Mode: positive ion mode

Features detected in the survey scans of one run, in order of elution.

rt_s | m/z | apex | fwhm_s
752 | 480.315 | 8.7e0 | 2
752 | 190.988 | 4.1e0 | 5
752 | 114.070 | 4.1e0 | 5
752 | 141.956 | 2.8e1 | 5
752 | 113.016 | 2.3e1 | 44
752 | 389.814 | 6.1e0 | 4
753 | 110.960 | 4.1e0 | 3
753 | 205.082 | 9.1e0 | 6
753 | 101.009 | 9.0e0 | 7
753 | 108.961 | 6.1e0 | 6
753 | 236.947 | 3.0e0 | 4
754 | 128.955 | 2.6e1 | 9
754 | 145.959 | 2.3e1 | 8
754 | 138.977 | 1.1e1 | 7
754 | 100.590 | 3.0e0 | 3
754 | 108.017 | 4.1e0 | 3
754 | 259.892 | 3.0e0 | 4
755 | 101.071 | 1.1e1 | 4
755 | 263.237 | 3.0e0 | 4
755 | 523.368 | 1.7e1 | 4
755 | 480.306 | 9.1e0 | 6
756 | 125.967 | 1.2e1 | 7
756 | 127.973 | 5.1e0 | 3
757 | 114.018 | 8.1e0 | 6
758 | 112.089 | 6.1e0 | 6
758 | 102.027 | 5.1e0 | 3
759 | 113.964 | 3.2e1 | 17
759 | 101.073 | 1.6e1 | 3
759 | 103.966 | 4.1e0 | 5
759 | 184.985 | 4.2e1 | 8
759 | 101.509 | 9.1e0 | 4
759 | 112.640 | 3.6e0 | 4
759 | 108.023 | 3.0e0 | 4
760 | 153.955 | 1.0e1 | 5
760 | 258.901 | 7.1e0 | 3
760 | 433.234 | 5.1e0 | 5
760 | 468.410 | 1.1e1 | 3
760 | 101.957 | 6.1e0 | 5
760 | 142.959 | 4.3e0 | 6
760 | 146.988 | 4.1e0 | 4
760 | 408.332 | 4.1e0 | 4
761 | 101.009 | 1.1e1 | 17
761 | 102.008 | 3.0e0 | 4
761 | 451.356 | 1.1e1 | 3
761 | 518.370 | 7.1e0 | 3
761 | 111.742 | 3.6e0 | 4
762 | 102.507 | 8.7e0 | 3
762 | 201.003 | 3.0e0 | 4
763 | 110.019 | 2.7e1 | 4
763 | 101.505 | 8.1e0 | 7
763 | 256.931 | 6.1e0 | 5
763 | 126.957 | 4.1e0 | 6
763 | 171.990 | 3.0e0 | 5
763 | 149.028 | 2.1e1 | 11
763 | 338.279 | 1.2e1 | 6
763 | 111.658 | 4.1e0 | 7
764 | 165.987 | 1.4e1 | 4
764 | 143.965 | 4.3e1 | 9
764 | 223.986 | 2.0e1 | 6
764 | 112.963 | 9.4e0 | 4
765 | 295.890 | 5.1e0 | 2
765 | 100.013 | 1.8e1 | 9
765 | 158.003 | 1.4e1 | 3
765 | 101.963 | 5.1e0 | 3
765 | 276.053 | 3.0e0 | 3
766 | 429.319 | 2.3e1 | 7
766 | 163.102 | 4.1e0 | 5
766 | 154.969 | 1.4e1 | 3
766 | 100.958 | 8.1e0 | 5
766 | 103.951 | 4.1e0 | 6
767 | 112.951 | 4.3e0 | 6
767 | 141.958 | 3.3e1 | 3
767 | 158.007 | 9.1e0 | 5
767 | 637.219 | 5.1e0 | 4
768 | 337.274 | 4.1e1 | 8
768 | 125.966 | 1.0e1 | 5
768 | 111.519 | 4.4e1 | 18
768 | 126.963 | 4.1e0 | 5
769 | 141.001 | 3.2e1 | 4
769 | 142.990 | 1.4e1 | 11
769 | 424.371 | 9.7e0 | 4
769 | 101.509 | 7.1e0 | 7
770 | 241.885 | 2.3e1 | 3
770 | 274.884 | 7.9e0 | 4
770 | 111.890 | 4.1e0 | 5
770 | 144.985 | 1.1e1 | 8
771 | 130.966 | 1.2e1 | 4
771 | 110.020 | 3.3e1 | 37
771 | 114.968 | 4.3e0 | 3
772 | 143.960 | 4.1e1 | 11
772 | 338.284 | 9.1e0 | 4
772 | 113.968 | 3.3e1 | 9
772 | 223.991 | 2.2e1 | 4
772 | 385.293 | 1.8e1 | 6
772 | 140.957 | 1.1e1 | 10
772 | 389.823 | 6.1e0 | 5
773 | 241.880 | 1.7e1 | 4
773 | 279.163 | 5.1e0 | 5
773 | 101.970 | 3.0e0 | 4
773 | 158.961 | 4.1e1 | 4
773 | 301.139 | 5.1e0 | 3
774 | 128.954 | 1.5e1 | 7
774 | 119.963 | 6.1e0 | 5
775 | 340.358 | 2.2e1 | 9
775 | 286.911 | 8.1e0 | 5
775 | 115.967 | 2.5e1 | 26
776 | 312.364 | 5.1e0 | 3
776 | 112.519 | 2.6e1 | 13
776 | 711.458 | 1.2e1 | 7
776 | 156.994 | 1.0e1 | 7
776 | 111.676 | 5.1e0 | 3
777 | 531.398 | 1.2e1 | 5
777 | 145.957 | 1.5e1 | 2
777 | 284.906 | 8.2e0 | 6
777 | 471.254 | 6.1e0 | 6
778 | 113.963 | 2.5e1 | 4
778 | 117.966 | 1.1e1 | 8
778 | 108.960 | 5.1e0 | 10
779 | 223.987 | 2.3e1 | 8
779 | 113.016 | 3.1e1 | 21
780 | 154.969 | 1.9e1 | 6
780 | 140.954 | 1.0e1 | 4
780 | 313.903 | 9.1e0 | 4
780 | 138.975 | 9.1e0 | 3
780 | 169.984 | 6.1e0 | 6
780 | 100.015 | 1.3e1 | 4
781 | 195.988 | 7.1e0 | 3
781 | 108.517 | 3.0e0 | 4
781 | 165.989 | 1.2e1 | 3
781 | 712.484 | 8.1e0 | 5
782 | 140.995 | 2.5e1 | 5
782 | 531.404 | 2.0e1 | 6
782 | 363.317 | 1.0e1 | 6
782 | 125.969 | 9.1e0 | 8
782 | 110.522 | 6.1e0 | 4
782 | 510.289 | 4.1e0 | 3
782 | 471.277 | 3.0e0 | 5
782 | 337.276 | 4.3e1 | 11
782 | 492.184 | 5.1e0 | 4
783 | 167.984 | 3.6e0 | 3
783 | 340.366 | 2.3e1 | 9
783 | 465.221 | 1.1e1 | 5
783 | 429.334 | 7.1e0 | 5
783 | 570.444 | 7.1e0 | 3
783 | 102.125 | 6.1e0 | 8
784 | 241.887 | 2.4e1 | 10
784 | 137.964 | 7.2e0 | 5
784 | 243.889 | 2.4e1 | 5
784 | 465.214 | 1.1e1 | 5
784 | 146.973 | 7.1e0 | 7
785 | 895.522 | 7.1e0 | 6
785 | 282.920 | 6.7e0 | 4
785 | 891.552 | 4.1e0 | 5
785 | 111.560 | 3.4e0 | 4
785 | 143.960 | 4.0e1 | 4
785 | 417.248 | 1.0e1 | 3
785 | 286.910 | 1.0e1 | 4
785 | 109.521 | 4.1e0 | 5
786 | 158.965 | 3.8e1 | 11
786 | 335.254 | 5.1e0 | 2
786 | 142.991 | 2.0e1 | 4
786 | 101.071 | 1.5e1 | 10
786 | 549.420 | 1.3e1 | 6
786 | 158.006 | 1.1e1 | 5
786 | 114.014 | 8.6e0 | 4
787 | 482.388 | 4.1e0 | 4
787 | 117.962 | 1.1e1 | 3
787 | 116.979 | 4.1e0 | 4
787 | 140.471 | 3.0e0 | 3
788 | 711.483 | 1.3e1 | 4
788 | 114.968 | 5.1e0 | 5
789 | 182.968 | 3.2e1 | 8
789 | 100.012 | 2.0e1 | 8
789 | 149.986 | 5.1e0 | 4
790 | 113.967 | 2.5e1 | 17
791 | 130.967 | 9.5e0 | 8
791 | 102.510 | 4.1e0 | 3
792 | 102.085 | 3.0e0 | 3
792 | 158.961 | 3.6e1 | 5
792 | 144.988 | 1.2e1 | 6
792 | 101.965 | 5.1e0 | 9
792 | 151.986 | 4.1e0 | 5
792 | 103.954 | 3.0e0 | 6
793 | 128.950 | 1.1e1 | 4
793 | 155.009 | 6.1e0 | 6
794 | 140.997 | 3.3e1 | 13
794 | 178.994 | 7.1e0 | 3
794 | 335.254 | 4.1e0 | 4
795 | 128.955 | 1.3e1 | 10
795 | 114.018 | 9.1e0 | 5
796 | 137.967 | 1.1e1 | 5
796 | 111.519 | 4.2e1 | 6
796 | 145.958 | 2.3e1 | 4
796 | 537.200 | 1.7e1 | 4
796 | 101.073 | 1.4e1 | 4
797 | 541.192 | 1.3e1 | 4
797 | 539.194 | 3.5e1 | 5
798 | 100.011 | 2.0e1 | 6
798 | 111.565 | 3.0e0 | 5
798 | 302.979 | 2.1e1 | 13
